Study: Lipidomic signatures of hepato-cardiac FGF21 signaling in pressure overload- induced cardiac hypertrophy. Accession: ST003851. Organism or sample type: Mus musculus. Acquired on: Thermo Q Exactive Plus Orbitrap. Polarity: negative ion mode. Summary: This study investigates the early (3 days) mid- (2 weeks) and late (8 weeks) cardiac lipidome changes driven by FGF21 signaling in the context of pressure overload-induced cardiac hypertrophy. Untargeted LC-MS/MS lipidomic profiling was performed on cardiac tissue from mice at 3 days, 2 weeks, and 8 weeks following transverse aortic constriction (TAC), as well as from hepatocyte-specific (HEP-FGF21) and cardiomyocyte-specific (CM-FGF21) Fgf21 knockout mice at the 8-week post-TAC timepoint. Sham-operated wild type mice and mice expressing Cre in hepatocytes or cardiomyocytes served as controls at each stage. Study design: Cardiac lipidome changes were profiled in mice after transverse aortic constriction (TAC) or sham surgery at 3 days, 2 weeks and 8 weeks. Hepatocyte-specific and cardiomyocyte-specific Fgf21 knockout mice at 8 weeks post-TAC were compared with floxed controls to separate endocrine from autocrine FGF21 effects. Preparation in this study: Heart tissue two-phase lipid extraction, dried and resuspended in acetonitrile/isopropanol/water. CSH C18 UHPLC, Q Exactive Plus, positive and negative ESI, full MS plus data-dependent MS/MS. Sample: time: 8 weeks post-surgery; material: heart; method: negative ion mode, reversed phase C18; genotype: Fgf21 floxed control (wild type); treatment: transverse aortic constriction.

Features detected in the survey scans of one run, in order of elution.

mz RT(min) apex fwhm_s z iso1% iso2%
312.168 15.61 6.3e4 21 - - -
451.003 15.61 6.0e4 33 - - -
435.028 15.62 6.3e4 12 - - -
483.009 15.63 6.0e4 40 - - -
245.004 15.64 7.0e4 14 - - -
675.048 15.64 6.4e4 48 - - -
607.060 15.66 6.2e4 45 - - -
399.027 15.66 5.9e4 10 - - -
189.860 15.67 7.6e4 17 - - -
155.864 15.67 6.2e4 12 - - -
573.038 15.67 6.0e4 24 - - -
180.855 15.69 2.7e5 192 - - -
165.836 15.69 1.8e5 8 - - -
330.858 15.69 9.5e4 67 - - -
174.827 15.69 6.8e4 5 - - -
236.869 15.69 6.5e4 17 - - -
242.823 15.70 1.4e5 29 - - -
212.997 15.70 6.6e4 9 - - -
295.001 15.70 6.5e4 64 - - -
247.899 15.72 7.5e4 9 - - -
234.820 15.72 6.3e4 6 - - -
167.833 15.74 6.4e4 6 - - -
174.828 15.74 6.1e4 6 - - -
315.008 15.75 7.7e4 175 - - -
158.892 15.76 2.0e5 3 - - -
399.027 15.76 6.3e4 28 - - -
234.125 15.76 6.0e4 36 - - -
156.980 15.79 7.8e4 72 - - -
367.020 15.80 6.4e4 8 - - -
245.004 15.80 6.4e4 5 - - -
299.149 15.80 5.9e4 20 - - -
238.932 15.81 6.3e4 12 - - -
242.176 15.81 6.1e4 50 - - -
158.892 15.83 2.8e5 8 - - -
417.017 15.83 6.0e4 76 - - -
233.930 15.84 1.1e5 15 - - -
173.100 15.87 1.1e5 20 - - -
217.098 15.88 7.9e4 33 - - -
174.828 15.88 5.9e4 14 - - -
371.015 15.91 9.1e4 34 - - -
214.993 15.93 1.0e5 32 - - -
230.988 15.93 6.4e4 16 - - -
158.892 15.95 2.4e5 8 - - -
629.025 15.95 6.2e4 182 - - -
195.854 16.00 4.0e5 10 - - -
219.875 16.00 3.6e5 11 - - -
201.879 16.00 3.4e5 10 - - -
205.877 16.00 3.1e5 15 - - -
214.851 16.00 3.0e5 13 - - -
168.835 16.00 2.8e5 11 - - -
161.912 16.00 2.6e5 12 - - -
172.829 16.00 2.5e5 10 - - -
163.839 16.00 2.5e5 9 - - -
165.836 16.00 2.3e5 9 - - -
173.881 16.00 2.3e5 8 - - -
199.850 16.00 2.1e5 33 - - -
206.878 16.00 1.8e5 17 - - -
153.867 16.00 1.7e5 7 - - -
211.846 16.00 1.5e5 13 - - -
249.892 16.00 1.4e5 7 - - -
239.868 16.00 1.4e5 8 - - -
212.845 16.00 1.3e5 198 - - -
174.828 16.00 1.1e5 6 - - -
172.831 16.00 1.0e5 10 - - -
237.867 16.00 1.0e5 7 - - -
213.846 16.00 1.0e5 12 - - -
189.860 16.00 9.3e4 9 - - -
224.826 16.00 8.3e4 15 - - -
220.872 16.00 8.0e4 16 - - -
152.885 16.00 8.0e4 12 - - -
201.847 16.00 7.9e4 12 - - -
233.869 16.00 7.6e4 20 - - -
167.833 16.00 7.5e4 15 - - -
547.022 16.00 7.5e4 287 - - -
197.906 16.00 7.3e4 18 - - -
194.081 16.00 7.0e4 90 - - -
236.869 16.00 6.8e4 34 - - -
224.871 16.00 6.5e4 5 - - -
633.038 16.00 6.3e4 63 - - -
481.013 16.00 6.1e4 12 - - -
483.046 16.00 6.0e4 54 - - -
269.002 16.00 5.8e4 16 - - -
182.856 16.04 3.8e5 51 - - -
179.856 16.04 2.9e5 20 - - -
225.926 16.04 9.1e4 7 - - -
194.853 16.04 8.3e4 8 - - -
234.820 16.04 7.2e4 14 - - -
222.874 16.04 6.3e4 9 - - -
247.899 16.04 6.2e4 17 - - -
381.020 16.04 6.0e4 23 - - -
417.018 16.05 6.6e4 12 - - -
224.995 16.05 6.0e4 23 - - -
267.135 16.06 6.2e4 21 - - -
303.007 16.06 5.9e4 43 - - -
976.835 16.07 1.4e5 3 - - -
237.124 16.07 6.3e4 31 - - -
158.892 16.08 1.8e5 2 - - -
166.086 16.08 1.6e5 87 - - -
235.145 16.08 1.0e5 30 - - -
709.648 16.08 6.0e4 25 - - -
230.988 16.08 5.9e4 6 - - -
573.057 16.08 5.9e4 25 - - -
219.113 16.09 1.8e5 291 - - -
1002.852 16.11 8.0e4 6 1 85 -
212.997 16.13 8.1e4 32 - - -
367.020 16.13 5.9e4 27 - - -
541.031 16.13 5.9e4 49 - - -
193.926 16.14 5.8e4 8 - - -
158.892 16.16 2.9e5 14 - - -
385.011 16.16 6.7e4 150 - - -
232.930 16.16 6.5e4 14 - - -
453.018 16.17 7.1e4 112 - - -
193.097 16.19 6.6e4 74 - - -
221.129 16.21 3.2e5 21 - - -
190.086 16.21 1.2e5 22 - - -
746.615 16.22 3.3e5 5 1 24 -
159.055 16.22 2.2e5 19 - - -
609.558 16.22 2.0e5 8 - - -
581.527 16.22 1.9e5 8 1 40 -
701.585 16.22 9.0e4 5 - - -
221.093 16.22 6.7e4 70 - - -
379.270 16.22 6.4e4 8 - - -
1028.871 16.22 6.3e4 6 - - -
990.851 16.24 1.1e5 3 - - -
261.125 16.24 7.3e4 9 - - -
743.596 16.24 5.9e4 3 - - -
238.932 16.26 7.1e4 13 - - -
327.192 16.26 6.3e4 32 - - -
421.012 16.27 6.3e4 59 - - -
689.063 16.27 6.1e4 8 - - -
174.827 16.29 6.1e4 11 - - -
503.016 16.29 5.9e4 16 - - -
218.877 16.30 1.3e5 77 - - -
385.031 16.30 6.8e4 22 - - -
271.001 16.30 5.9e4 5 - - -
204.878 16.31 3.4e5 6 - - -
211.849 16.31 2.5e5 160 - - -
208.848 16.31 2.3e5 33 - - -
209.948 16.31 1.4e5 15 - - -
224.826 16.31 9.5e4 10 - - -
212.997 16.31 7.6e4 14 - - -
389.006 16.31 7.0e4 91 - - -
615.047 16.31 7.0e4 70 - - -
230.988 16.31 6.9e4 6 - - -
597.056 16.31 6.5e4 26 - - -
176.858 16.33 3.9e5 78 - - -
170.832 16.33 3.7e5 9 - - -
186.113 16.33 3.1e5 102 - - -
163.839 16.33 2.2e5 7 - - -
209.880 16.33 1.8e5 8 - - -
203.877 16.33 1.7e5 8 - - -
184.858 16.33 1.6e5 20 - - -
199.848 16.33 1.3e5 7 - - -
222.829 16.33 9.2e4 8 - - -
155.864 16.33 9.2e4 8 - - -
174.828 16.33 8.6e4 7 - - -
220.873 16.33 7.3e4 9 - - -
234.820 16.33 7.1e4 12 - - -
247.899 16.33 6.5e4 11 - - -
167.833 16.33 6.5e4 9 - - -
665.044 16.33 6.4e4 12 - - -
214.846 16.34 2.6e5 8 - - -
165.836 16.34 1.9e5 8 - - -
218.875 16.34 1.6e5 5 - - -
181.856 16.34 1.6e5 12 - - -
213.846 16.34 9.7e4 11 - - -
225.926 16.34 8.2e4 7 - - -
191.858 16.34 7.5e4 4 - - -
194.853 16.34 7.3e4 9 - - -
338.858 16.34 7.1e4 79 - - -
214.098 16.35 1.1e5 23 - - -
216.848 16.35 8.8e4 43 - - -
537.018 16.35 7.3e4 31 - - -
573.038 16.35 6.2e4 33 - - -
603.048 16.35 6.2e4 62 - - -
641.045 16.35 6.0e4 23 - - -
156.065 16.37 1.3e5 107 - - -
249.124 16.37 6.3e4 52 - - -
265.120 16.39 6.0e4 25 - - -
363.009 16.39 5.8e4 26 - - -
1004.867 16.43 3.0e5 3 1 68 -
279.172 16.43 2.2e5 20 - - -
203.082 16.43 8.0e4 34 - - -
217.098 16.43 6.3e4 19 - - -
207.077 16.43 6.1e4 80 - - -
725.642 16.44 2.3e5 7 1 48 -
235.109 16.44 1.6e5 35 - - -
1027.868 16.44 1.3e5 6 1 56 -
173.071 16.44 7.7e4 28 - - -
205.097 16.44 6.6e4 85 - - -
166.050 16.44 6.3e4 89 - - -
230.118 16.44 5.8e4 7 - - -
243.077 16.45 2.6e5 73 1 19 -
581.527 16.45 2.4e5 8 1 41 -
158.892 16.45 2.4e5 6 - - -
609.558 16.45 2.4e5 7 1 39 -
253.119 16.45 1.6e5 59 - - -
176.071 16.45 1.5e5 19 - - -
218.129 16.45 1.2e5 79 - - -
191.082 16.45 1.1e5 11 - - -
701.585 16.45 1.1e5 7 - - -
673.483 16.45 9.0e4 12 - - -
637.590 16.45 8.9e4 6 1 44 -
215.082 16.45 8.7e4 14 - - -
275.141 16.45 8.4e4 21 - - -
207.113 16.45 8.2e4 13 - - -
175.087 16.45 8.0e4 103 - - -
379.269 16.45 6.9e4 7 - - -
165.066 16.45 6.5e4 55 - - -
175.050 16.45 6.5e4 61 - - -
223.108 16.45 6.5e4 115 - - -
743.596 16.45 6.2e4 5 - - -
247.109 16.47 1.2e5 14 - - -
709.647 16.47 1.1e5 11 - - -
189.066 16.47 6.3e4 19 - - -
265.156 16.47 6.3e4 56 - - -
159.978 16.47 6.3e4 23 - - -
267.135 16.47 5.8e4 8 - - -
159.974 16.48 1.9e5 85 - - -
160.885 16.49 1.5e5 17 - - -
172.889 16.49 7.5e4 56 - - -
178.887 16.50 1.3e5 68 - - -
429.037 16.50 6.7e4 51 - - -
203.940 16.53 2.8e5 103 - - -
220.877 16.53 1.7e5 17 - - -
403.022 16.53 8.9e4 241 - - -
509.024 16.53 7.1e4 66 - - -
332.856 16.53 6.6e4 78 - - -
162.887 16.53 6.2e4 69 - - -
315.028 16.53 6.1e4 26 - - -
353.005 16.55 6.9e4 44 - - -
549.038 16.55 6.3e4 58 - - -
161.888 16.56 7.5e4 17 - - -
245.004 16.56 6.8e4 21 - - -
234.983 16.56 6.5e4 36 - - -
176.887 16.57 1.1e5 9 - - -
212.997 16.57 8.4e4 42 - - -
158.892 16.58 2.8e5 50 - - -
425.110 16.58 6.2e4 9 - - -
206.942 16.60 2.6e5 120 - - -
293.180 16.60 1.7e5 35 - - -
171.019 16.60 7.3e4 258 - - -
230.988 16.60 6.3e4 12 - - -
230.931 16.61 1.0e5 74 - - -
337.030 16.61 9.9e4 11 - - -
238.932 16.61 7.2e4 68 - - -
201.801 16.62 1.1e5 33 - - -
231.005 16.62 8.2e4 61 - - -
515.015 16.62 7.1e4 100 - - -
427.021 16.63 6.9e4 41 - - -
379.021 16.63 6.0e4 15 - - -
541.031 16.63 5.9e4 29 - - -
205.098 16.65 6.6e4 11 - - -
493.050 16.65 6.2e4 7 - - -
383.016 16.66 9.0e4 206 - - -
746.613 16.67 1.6e5 14 - - -
218.877 16.67 1.2e5 7 - - -
641.045 16.67 5.9e4 49 - - -
230.988 16.68 6.8e4 8 - - -
643.041 16.73 7.5e4 168 - - -
367.021 16.75 6.0e4 37 - - -
234.929 16.77 1.1e5 90 - - -
174.828 16.77 6.6e4 9 - - -
531.027 16.77 6.1e4 51 - - -
242.906 16.78 1.4e5 61 - - -
267.006 16.78 6.6e4 352 - - -
541.051 16.78 6.2e4 92 - - -
367.004 16.78 6.1e4 51 - - -
164.888 16.79 8.4e4 41 - - -
467.034 16.79 6.3e4 59 - - -
421.012 16.79 6.3e4 27 - - -
271.021 16.79 5.8e4 23 - - -
218.877 16.80 1.1e5 8 - - -
230.988 16.80 7.1e4 6 - - -
659.036 16.80 6.1e4 11 - - -
515.052 16.81 6.1e4 64 - - -
746.613 16.85 1.2e5 14 - - -
575.053 16.86 6.2e4 94 - - -
657.057 16.87 7.3e4 34 - - -
268.986 16.87 7.0e4 82 - - -
218.877 16.88 1.2e5 4 - - -
175.888 16.88 8.3e4 83 - - -
248.826 16.91 1.3e5 40 - - -
507.028 16.91 6.1e4 44 - - -
236.930 16.92 1.6e5 85 - - -
332.856 16.92 7.0e4 44 - - -
391.002 16.92 6.6e4 91 - - -
461.044 16.92 5.8e4 13 - - -
218.877 16.94 1.0e5 6 - - -
156.980 16.94 8.4e4 109 - - -
445.012 16.94 5.8e4 17 - - -
232.930 16.95 6.4e4 63 - - -
429.037 16.96 6.3e4 28 - - -
349.014 16.97 9.5e4 17 - - -
533.043 16.97 8.6e4 41 - - -
284.997 16.97 6.6e4 16 - - -
417.017 16.97 6.4e4 142 - - -
651.029 16.97 6.2e4 4 - - -
539.035 16.97 6.1e4 16 - - -
567.028 16.97 6.0e4 76 - - -
665.045 16.97 6.0e4 11 - - -
335.014 16.97 5.8e4 29 - - -
245.004 16.99 6.4e4 12 - - -
367.232 17.00 5.9e4 5 - - -
230.988 17.01 7.8e4 5 - - -
224.995 17.01 7.4e4 59 - - -
365.025 17.04 8.0e4 85 - - -
303.008 17.04 5.9e4 19 - - -
177.888 17.06 6.0e4 33 - - -
218.877 17.07 1.1e5 13 - - -
258.901 17.09 7.6e4 46 - - -
271.021 17.09 6.3e4 77 - - -
381.020 17.10 5.9e4 12 - - -
175.087 17.13 6.1e4 69 - - -
206.972 17.14 9.8e4 41 - - -
653.045 17.14 6.4e4 91 - - -
230.103 17.14 6.2e4 68 - - -
449.024 17.15 5.9e4 27 - - -
621.038 17.16 6.1e4 44 - - -
338.858 17.17 6.6e4 68 - - -
659.036 17.18 6.2e4 40 - - -
226.994 17.20 1.0e5 48 - - -
339.009 17.20 9.3e4 144 - - -
201.858 17.21 1.0e5 72 - - -
235.931 17.23 6.3e4 93 - - -
746.615 17.25 1.3e5 16 - - -
182.986 17.25 6.8e4 316 - - -
307.003 17.26 7.4e4 8 - - -
353.005 17.27 7.0e4 12 - - -
212.997 17.27 6.6e4 7 - - -
174.076 17.27 5.9e4 16 - - -
332.998 17.29 7.5e4 17 - - -
237.867 17.29 5.8e4 31 - - -
218.877 17.30 9.5e4 4 - - -
415.022 17.30 9.0e4 68 - - -
463.023 17.31 8.2e4 101 - - -
397.031 17.31 7.8e4 53 - - -
230.988 17.31 6.1e4 8 - - -
597.019 17.32 6.4e4 82 - - -
158.892 17.34 2.4e5 9 - - -
230.987 17.35 5.9e4 9 - - -
176.858 17.38 2.9e5 37 - - -
199.850 17.39 1.4e5 55 - - -
860.592 17.40 1.2e5 145 - - -
218.877 17.41 9.4e4 13 - - -
305.023 17.41 8.5e4 198 - - -
545.026 17.41 7.6e4 109 - - -
411.010 17.43 5.9e4 7 - - -
549.038 17.44 5.9e4 58 - - -
575.053 17.47 6.1e4 33 - - -
158.892 17.48 2.1e5 5 - - -
367.020 17.48 6.7e4 112 - - -
301.012 17.50 7.6e4 180 - - -
255.026 17.50 6.0e4 47 - - -
229.009 17.51 1.0e5 30 - - -
193.815 17.51 6.3e4 8 - - -
293.180 17.53 1.8e5 67 - - -
839.620 17.53 7.7e4 89 - - -
176.858 17.54 2.7e5 10 - - -
541.031 17.59 6.2e4 16 - - -
276.992 17.60 6.8e4 70 - - -
212.997 17.62 8.7e4 20 - - -
257.005 17.63 7.7e4 223 - - -
295.001 17.64 6.5e4 51 - - -
208.848 17.69 1.9e5 112 - - -
397.031 17.70 7.2e4 10 - - -
158.892 17.71 2.1e5 11 - - -
223.019 17.71 6.3e4 49 - - -
635.054 17.71 6.0e4 33 - - -
259.001 17.73 1.3e5 158 - - -
150.888 17.74 1.9e5 133 - - -
218.877 17.75 8.5e4 27 - - -
381.020 17.77 7.2e4 50 - - -
373.011 17.79 1.2e5 155 - - -
245.004 17.79 6.4e4 18 - - -
453.018 17.81 5.8e4 39 - - -
158.892 17.82 1.8e5 4 - - -
230.988 17.83 6.0e4 4 - - -
419.033 17.84 8.4e4 87 - - -
579.028 17.84 7.9e4 152 - - -
603.048 17.84 7.1e4 59 - - -
363.030 17.84 6.3e4 22 - - -
182.986 17.85 6.2e4 77 - - -
589.032 17.90 6.0e4 52 - - -
565.049 17.91 6.6e4 94 - - -
573.057 17.91 6.1e4 28 - - -
541.030 17.92 5.9e4 3 - - -
176.858 17.94 2.9e5 22 - - -
262.995 17.94 7.9e4 294 - - -
230.988 17.94 6.4e4 12 - - -
843.594 17.95 9.4e4 135 - - -
152.885 17.95 8.4e4 101 - - -
363.009 17.97 6.1e4 24 - - -
212.997 17.98 7.8e4 17 - - -
575.053 17.98 6.4e4 42 - - -
401.043 17.98 5.9e4 62 - - -
308.998 18.00 7.7e4 196 - - -
449.024 18.00 6.3e4 16 - - -
158.892 18.01 1.7e5 4 - - -
199.850 18.03 9.4e4 11 - - -
